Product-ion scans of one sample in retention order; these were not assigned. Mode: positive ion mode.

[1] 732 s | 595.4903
595.4898 100
593.4803 5
591.3644 4
548.9231 4
477.3612 4
452.8395 4
425.0129 5
354.2133 4
341.2755 4
337.1010 8
322.9640 3
311.2024 9
284.2655 4
263.2363 3
240.9621 4
229.1769 6
219.2092 4
205.1563 5
175.0959 4
163.1084 4
109.0687 5

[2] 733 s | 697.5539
697.5589 100
695.8234 6
695.6731 7
695.5413 20
694.5001 8
569.3957 7
485.3475 5
447.2845 9
439.3014 10
413.2647 6
411.2520 8
385.2324 21
384.2174 6
316.2812 6
284.2826 6
283.1648 6
256.2310 13
247.1680 5
245.1399 6
228.9597 6
227.1657 6
151.1130 7

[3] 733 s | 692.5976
690.5704 11
689.5085 11
671.4608 14
668.0500 18
667.8044 20
667.7584 11
667.4444 21
666.7900 9
622.5198 9
599.3096 10
445.2031 11
435.2857 16
409.2832 9
293.1752 10
256.2375 31
255.2329 100
189.1705 11
175.1177 10
158.9722 11
157.1294 10
151.1097 9
127.1458 10

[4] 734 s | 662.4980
622.4291 23
621.4210 63
563.3775 67
554.3748 22
506.3339 25
505.3360 100
503.3202 19
467.3087 26
448.2967 25
447.2903 63
438.2882 25
389.2507 63
331.2063 27
313.1989 26
291.2159 39
233.1737 82
215.1444 36
186.1232 28
175.1328 62
157.1232 33
117.0903 63
108.0852 33

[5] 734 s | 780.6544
780.6487 17
778.6401 4
681.5367 3
497.3260 5
299.2540 3
283.2641 6
256.2354 18
255.2310 100

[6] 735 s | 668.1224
668.1181 100
621.4113 30
564.3768 18
563.3773 31
505.3355 54
496.3284 23
467.8073 21
467.3039 17
447.2916 53
409.2671 38
389.2488 58
380.2544 25
365.1327 25
247.8290 20
244.1622 21
233.1750 30
215.1432 31
186.1232 24
175.1321 26
157.1231 19
117.0903 20
115.0746 23

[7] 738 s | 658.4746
656.5173 15
655.5291 19
622.4345 15
599.4454 15
495.3118 13
487.3135 13
484.3235 13
447.2867 26
389.2806 13
389.2430 15
313.2035 31
309.2789 17
273.1887 23
233.1728 100
195.1511 16
192.1369 13
186.1194 17
175.1331 26
157.1204 24
117.0905 51
115.0741 15
87.0418 13

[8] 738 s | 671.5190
671.5184 56
668.7916 36
668.4514 67
668.2391 7
668.1198 100
667.7832 77
667.3784 6
652.5970 7
602.5054 14
388.2505 34
387.2455 43
365.1331 7
345.1977 8
309.2787 7
281.1295 6
264.1284 9
263.1280 18
245.1408 9
235.1376 7
207.1390 6
117.0858 7
86.0611 7

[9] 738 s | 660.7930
621.4167 54
563.3772 47
561.3588 15
506.3364 14
505.3341 40
447.2970 55
425.3114 14
407.2982 13
389.2526 37
367.2705 16
349.2573 23
302.2063 17
291.2148 34
244.1692 15
233.1748 82
186.1234 25
175.1319 100
166.1273 22
157.1216 42
117.0917 73
115.0735 21
108.0887 15

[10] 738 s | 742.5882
742.5840 100
740.6147 14
740.5704 12
739.6266 9
739.5643 11
739.4689 8
467.2993 9
430.9165 8
412.3737 8
331.1222 8
307.2631 12
275.1637 8
255.2235 8
241.1998 8
215.0085 8
209.1256 10
193.1439 8
184.0768 8
175.1094 8
161.1355 8
159.1150 8
149.1260 10

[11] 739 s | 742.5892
742.5858 100
740.6334 8
740.5970 11
740.0259 7
739.6091 10
739.5792 10
688.5673 6
675.4658 6
672.4595 7
574.9939 5
419.2586 9
411.3527 11
411.2645 5
404.9286 6
267.1514 6
256.2404 10
243.1037 8
226.9484 7
213.1640 6
201.1637 6
143.0840 6
113.0607 7

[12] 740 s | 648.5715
338.1058 15
337.1039 100
255.2299 16

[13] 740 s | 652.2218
339.1063 5
338.1072 18
337.1031 100
255.2305 4

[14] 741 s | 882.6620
882.6629 100
880.9397 9
880.7538 17
880.6573 18
879.6522 23
737.3976 8
704.7003 8
700.4798 9
599.4807 17
595.3846 12
525.3502 8
353.2428 9
323.1874 8
283.2572 11
261.2491 9
243.2113 8
206.0804 8
200.9552 10
158.9600 8
157.1192 10
145.0988 8
98.9191 8

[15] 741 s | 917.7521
917.7513 100
915.7280 71
915.6620 23
633.4827 34
631.4261 28
575.4719 22
526.4275 24
508.3612 26
496.3139 26
409.2670 21
361.2740 23
331.1694 26
305.2144 27
299.2863 25
291.2194 22
242.1607 25
221.1094 21
211.1608 21
205.0760 25
165.1206 24
161.0951 31
119.0851 25

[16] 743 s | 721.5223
721.5135 100
719.5272 13
668.1263 10
627.4286 9
610.4042 8
609.4036 14
603.5245 10
525.0367 7
435.2549 8
368.3443 8
362.2612 7
315.8696 8
294.9459 8
291.2185 8
243.1577 9
227.1397 8
226.9498 15
217.1587 8
183.2136 8
177.1254 7
139.0753 8
125.0977 7

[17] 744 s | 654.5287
654.5292 17
369.2387 9
339.1072 10
338.1076 42
337.1030 100
87.0413 3

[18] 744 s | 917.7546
917.7568 100
915.7339 53
915.6838 46
686.5370 15
670.4764 18
633.4953 20
575.4805 26
501.3813 15
485.3840 16
483.3713 15
421.3551 19
409.2734 19
365.1360 17
308.2788 18
307.2578 16
291.2154 16
247.1625 15
233.1749 20
226.9480 26
139.1079 15
133.0869 27
107.0835 26

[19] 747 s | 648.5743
338.1028 12
337.1022 100
256.2338 6
255.2313 32

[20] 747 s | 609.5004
609.5062 100
607.4940 19
551.4703 6
507.4778 6
483.3995 7
471.2943 6
409.3636 6
355.0763 17
338.1172 6
325.2080 7
310.3005 8
271.1258 12
260.2362 5
255.2322 10
239.0905 7
226.9487 10
207.0975 6
165.1650 8
158.9611 6
137.1273 6
133.0997 6
95.0870 8

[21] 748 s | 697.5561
697.5568 100
695.5651 5
695.5245 3
631.4692 2
561.5095 4
560.4968 5
493.4225 3
413.2660 2
411.2537 3
387.2500 3
337.0969 3
315.2312 2
298.9818 3
267.1500 2
257.2366 2
256.2358 8
255.2247 4
251.1249 3
207.1385 3
195.1084 2
189.0196 2
176.9338 2

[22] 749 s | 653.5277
653.5292 31
339.1118 4
338.1059 22
337.1031 100

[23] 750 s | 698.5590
698.5554 100
696.5311 13
695.5438 8
694.7917 6
677.4477 6
635.4974 6
561.5075 15
560.4971 32
411.2794 8
397.3457 8
387.2540 22
307.2592 8
283.2548 10
256.2080 7
226.9551 8
177.1609 7
163.1103 6
149.1303 6
145.1058 6
135.1160 7
133.0879 6
93.0713 8

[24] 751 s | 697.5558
697.5585 100
695.5466 8
695.2155 3
694.5922 5
626.5677 3
607.5151 3
560.4961 9
387.2358 4
355.2760 5
307.2617 4
296.2588 3
283.2623 3
265.1384 3
256.2274 5
255.2301 6
226.9491 8
219.2231 3
218.9357 3
203.1416 3
117.0933 3
95.0872 3
93.0690 3

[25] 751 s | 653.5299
653.5308 27
339.1130 3
338.1069 20
337.1038 100

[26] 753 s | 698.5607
698.5574 100
696.5733 5
696.4703 6
695.5218 14
648.7657 5
621.4420 9
560.5157 13
560.4803 18
554.3710 6
411.2773 7
385.2338 10
290.9316 5
284.2629 7
283.2649 12
269.9633 5
267.1536 10
253.1954 7
226.9501 6
214.1573 5
200.9574 6
173.1135 6
104.0019 7

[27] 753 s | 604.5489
602.5029 6
559.1880 5
377.3093 5
366.1318 10
365.1341 22
311.3060 6
303.1980 5
283.2585 10
256.2355 33
255.2299 100
219.1662 5
218.9134 6
211.2045 5
207.1205 5
196.0952 10
195.1213 5
191.1748 5
190.0177 6
184.1058 6
124.0526 6
113.0971 5
89.0238 6

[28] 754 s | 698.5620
698.5618 100
696.5432 15
695.5999 11
695.5307 11
694.9728 7
639.0156 7
627.4380 7
561.4895 7
560.4966 23
415.2778 8
388.2572 8
387.2478 13
348.7554 9
308.2579 7
307.2611 22
284.2686 9
283.2623 20
227.1825 9
215.1753 9
163.0765 8
152.1197 7
151.1103 9

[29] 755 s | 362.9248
229.1734 7
226.9527 5
164.0830 8
163.0744 27
106.0351 11
105.0334 100
104.9290 4

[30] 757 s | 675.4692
673.4923 7
673.1213 6
672.5214 5
663.4695 4
663.4357 4
637.5872 3
621.4125 4
607.4037 7
366.1375 6
365.1354 100
337.1055 45
331.2476 4
309.2752 4
283.2580 6
281.2470 5
226.9540 13
200.1220 5
157.1203 4
125.0916 3
117.0904 8
99.0813 4

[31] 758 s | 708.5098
706.5537 6
705.5618 18
686.4492 4
665.4531 10
664.4536 14
663.4518 41
609.3903 9
608.3936 28
607.3922 57
552.3318 21
551.3257 67
497.2820 4
496.2703 17
495.2661 43
439.1999 6
367.1378 11
366.1378 25
365.1342 100
337.1083 6
267.1564 12
153.0878 4
151.1141 4

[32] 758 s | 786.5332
784.5619 5
783.6058 3
783.5616 3
782.5748 5
445.2276 4
309.2755 4
307.2618 21
263.2563 4
262.2470 4
181.0975 3
125.0888 13
124.0866 100
123.0920 5
121.0726 4

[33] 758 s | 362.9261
319.1686 4
262.1527 4
243.0983 9
242.1338 5
172.0815 5
164.0800 4
163.0777 36
106.0367 24
105.0333 100
91.0270 7

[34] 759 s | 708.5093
706.5681 11
706.5118 5
705.5554 16
665.4518 6
664.4593 32
663.4510 81
639.4975 7
609.4020 11
608.3921 46
607.3875 90
553.3528 7
553.3309 7
552.3261 29
551.3265 97
496.2647 30
495.2645 44
439.1954 5
367.1408 5
366.1388 28
365.1350 100
337.1021 5
267.1640 4

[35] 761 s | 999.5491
686.4393 5
685.4333 11
338.1055 22
337.1028 100

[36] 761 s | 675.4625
672.5144 5
663.4450 20
607.4656 5
607.3894 14
591.3796 4
551.3260 6
533.3290 4
475.2795 4
389.2485 5
365.1359 100
337.1030 48
315.2950 4
309.2775 7
282.2525 6
281.2484 6
233.1736 13
227.9519 6
226.9484 12
200.1088 4
195.8002 4
137.1030 4
99.0817 4

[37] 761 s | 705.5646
705.5642 16
703.5779 5
702.5341 5
686.4332 5
686.1354 5
685.4278 17
664.4558 5
663.5691 4
663.4480 34
608.3890 13
607.3875 57
552.3388 9
551.3221 64
496.2744 9
495.2654 59
439.2094 6
391.2449 7
366.1391 23
365.1334 100
363.2672 5
337.1039 7
226.9509 7

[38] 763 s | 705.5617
705.5567 17
703.5427 8
686.4771 4
685.4402 4
664.4601 7
663.4543 32
608.3835 7
607.3956 44
552.3249 8
551.3282 28
496.2685 5
495.2636 30
474.2849 3
367.1386 8
366.1359 15
365.1351 100
337.0995 4
317.8781 5
283.2598 6
269.2490 3
226.9508 8
209.1525 6

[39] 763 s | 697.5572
697.5568 100
695.5228 13
694.5891 3
662.6405 4
656.4597 4
627.4796 4
627.4119 4
560.4872 4
412.2513 3
389.2270 4
387.2564 6
385.2295 6
307.2607 15
283.2781 3
255.2298 11
243.1049 3
219.0544 4
208.1433 3
177.1212 3
165.1667 3
161.1403 3
158.9630 8

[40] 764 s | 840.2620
838.6386 100
837.6426 16
738.4835 9
707.6355 15
706.6309 22
680.6102 14
667.9744 10
621.4106 13
523.4149 10
496.8446 13
496.3262 9
447.2921 16
430.9174 14
337.1037 11
233.1713 35
189.1645 10
179.1161 11
175.1280 11
159.1369 10
157.1217 16
100.0813 9
99.0776 11

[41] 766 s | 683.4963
664.4553 75
663.4551 99
621.4137 61
608.3934 54
607.3891 60
563.3715 49
505.3388 33
447.2865 77
438.2858 33
389.2523 48
366.1401 61
365.1328 64
338.1053 32
337.1053 39
291.2172 28
233.1750 50
215.1420 40
186.1243 31
175.1322 100
157.1198 31
117.0916 61
115.0735 37

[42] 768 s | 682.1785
679.4656 10
665.4613 7
664.4583 13
663.4482 26
621.4151 10
607.3878 10
563.3719 8
505.3373 10
496.3212 6
447.2928 18
438.2849 6
389.2501 10
380.2422 6
366.1389 30
365.1348 100
338.1099 8
337.1036 46
291.2154 8
233.1732 19
175.1318 14
157.1222 10
117.0899 13

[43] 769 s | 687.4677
687.4653 46
685.4314 100
680.4658 23
679.4584 25
621.4180 23
564.3759 14
563.3727 18
506.3384 13
505.3302 17
496.8239 14
467.8047 16
467.3091 12
447.2919 28
409.2611 15
389.2486 29
313.1956 14
291.2174 17
233.1727 14
215.1401 15
186.1228 20
175.1338 19
117.0906 26

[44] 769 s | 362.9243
306.1783 7
297.1327 5
239.1030 6
164.0769 15
163.0763 29
137.0707 8
106.0379 13
105.0339 100

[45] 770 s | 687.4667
687.4721 45
685.4300 100
680.4622 18
679.4578 22
621.4172 35
563.3727 30
505.3349 25
467.3002 14
448.2936 13
447.2911 46
438.2838 16
409.7679 16
409.2689 14
389.2508 31
380.2454 14
351.2268 15
291.2155 13
273.1861 16
233.1726 28
186.1236 28
175.1324 26
117.0901 20

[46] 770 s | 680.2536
663.4470 7
621.4142 6
608.3984 3
607.3890 10
563.3753 11
552.3288 4
551.3275 10
506.3398 3
505.3316 5
495.2614 13
447.2908 8
389.2520 6
371.2350 3
366.1396 16
365.1336 100
338.1089 8
337.1026 48
233.1743 5
175.1333 8
157.1196 5
117.0906 10
115.0752 4

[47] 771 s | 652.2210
339.1116 3
338.1052 17
337.1031 100
295.1876 3
256.2369 3
255.2305 8

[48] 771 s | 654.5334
654.5329 20
339.1112 10
338.1090 45
337.1031 100
317.1713 6
307.2603 9
183.0967 8
152.0789 3

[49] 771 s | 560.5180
557.4863 7
541.4016 5
337.0971 5
302.1420 4
284.2864 4
283.2643 4
270.9742 4
260.1656 4
259.1685 5
257.2341 9
256.2349 21
255.2296 100
219.1215 4
217.9228 5
188.1466 5
147.0147 9
133.0921 5
81.0683 6

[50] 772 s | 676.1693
607.3867 3
447.2838 4
366.1370 12
365.1347 100
338.1112 6
337.1035 47
233.1724 7
226.9471 4
175.1338 7
117.0902 4

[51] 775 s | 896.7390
896.7371 43
894.7228 24
893.7040 21
763.5854 10
585.3916 10
421.2050 11
415.3349 10
369.2383 10
365.1395 10
327.2910 14
315.2865 15
284.2648 35
283.2588 100
243.9571 13
207.1342 10
203.1812 9
177.1116 11
175.1315 14
133.0903 10
117.0906 14
115.0785 14
109.1112 11

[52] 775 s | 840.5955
838.6349 100
837.6434 13
836.7411 10
670.4520 8
621.4137 9
563.3831 16
540.4122 9
539.4042 13
523.4112 13
466.3091 9
407.2408 11
398.2919 8
291.2128 15
273.1842 19
233.1732 9
228.8103 9
175.1571 9
175.1327 23
135.1183 11
123.1197 9
117.0917 13
79.0580 11

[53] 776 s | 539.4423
539.4395 60
537.3196 10
338.0963 7
311.2935 6
298.3421 7
283.2779 7
282.2845 9
281.3015 7
268.9396 7
256.3037 6
256.2606 14
229.1522 11
228.2616 5
228.1470 16
227.1390 100
207.1253 8
192.0237 6
189.0392 6
179.1325 7
158.9588 6
121.0999 20
95.0860 9

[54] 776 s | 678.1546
663.4526 5
563.3718 3
367.1410 5
366.1377 19
365.1346 100
338.1079 8
337.1042 41
291.2150 3
233.1732 11
226.9465 3
175.1310 10
157.1243 3
117.0895 6

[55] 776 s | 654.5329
654.5339 19
439.3775 4
371.2498 4
339.1119 11
338.1051 40
337.1031 100
317.1692 5
307.2611 13

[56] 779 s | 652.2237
338.1086 24
337.1028 100

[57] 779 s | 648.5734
338.1076 19
337.1028 100
255.2291 24

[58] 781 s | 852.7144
852.7108 22
850.6878 19
849.6848 16
808.0168 8
782.5873 7
565.4213 11
563.4044 8
540.4503 8
539.4460 26
511.8914 8
448.9136 8
397.3620 8
371.0937 8
338.1031 7
337.1022 22
284.2668 22
283.2610 100
193.1574 7
139.0618 7
133.1003 9
127.1128 9
125.1006 8

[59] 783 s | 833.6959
833.6997 100
831.6831 28
830.6757 8
830.6151 7
662.5375 6
551.4450 6
550.4337 24
549.4262 52
548.4078 5
547.4053 15
508.4223 4
487.3226 5
380.2424 7
310.2817 4
309.2755 7
242.1875 7
233.1731 8
231.1636 7
186.1218 5
175.1315 15
165.0908 4
117.0906 8

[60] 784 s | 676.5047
674.5341 5
621.4247 4
563.3772 6
505.3269 4
447.2917 10
389.2496 5
366.1366 15
365.1352 100
338.1068 6
337.1030 60
281.2424 3
233.1738 6
215.1460 3
175.1323 7
157.1194 5
117.0908 7
115.0758 4

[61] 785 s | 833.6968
833.6984 100
831.6793 43
552.3724 6
550.4257 20
549.4262 43
548.4099 9
547.4165 10
494.3456 6
458.3365 4
447.2957 5
395.3783 6
371.2487 5
353.3384 4
343.2549 5
277.2103 6
265.2523 4
209.1882 5
175.1484 4
151.0763 4
144.0917 6
117.0933 7
81.0673 5

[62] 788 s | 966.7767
966.7817 60
964.8337 10
964.7340 12
964.6898 16
963.6819 12
838.6382 10
701.4122 10
662.5428 17
661.5493 8
650.4433 9
477.4113 9
467.3238 8
461.3564 8
417.2849 10
336.9064 9
310.2794 28
309.2763 100
273.2605 11
243.1088 8
227.1988 13
225.1462 9
158.9664 17

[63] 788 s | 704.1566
702.5261 5
447.3002 7
445.2732 4
430.9023 4
389.2531 4
387.2275 5
371.0945 4
366.1365 17
365.1351 100
364.2626 4
362.9265 5
340.2900 4
339.2904 10
308.2640 5
307.2615 6
269.2467 4
233.1724 4
226.9539 8
175.1253 6
163.0717 4
117.1055 4
117.0904 5

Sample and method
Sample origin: Homo sapiens
Instrument: maXis
Study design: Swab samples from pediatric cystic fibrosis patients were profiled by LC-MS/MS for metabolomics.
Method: maXis LC-MS/MS
Clinical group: pediatric cystic fibrosis
Study: Pediatric CF samples
Keywords: Cystic fibrosis, pediatric
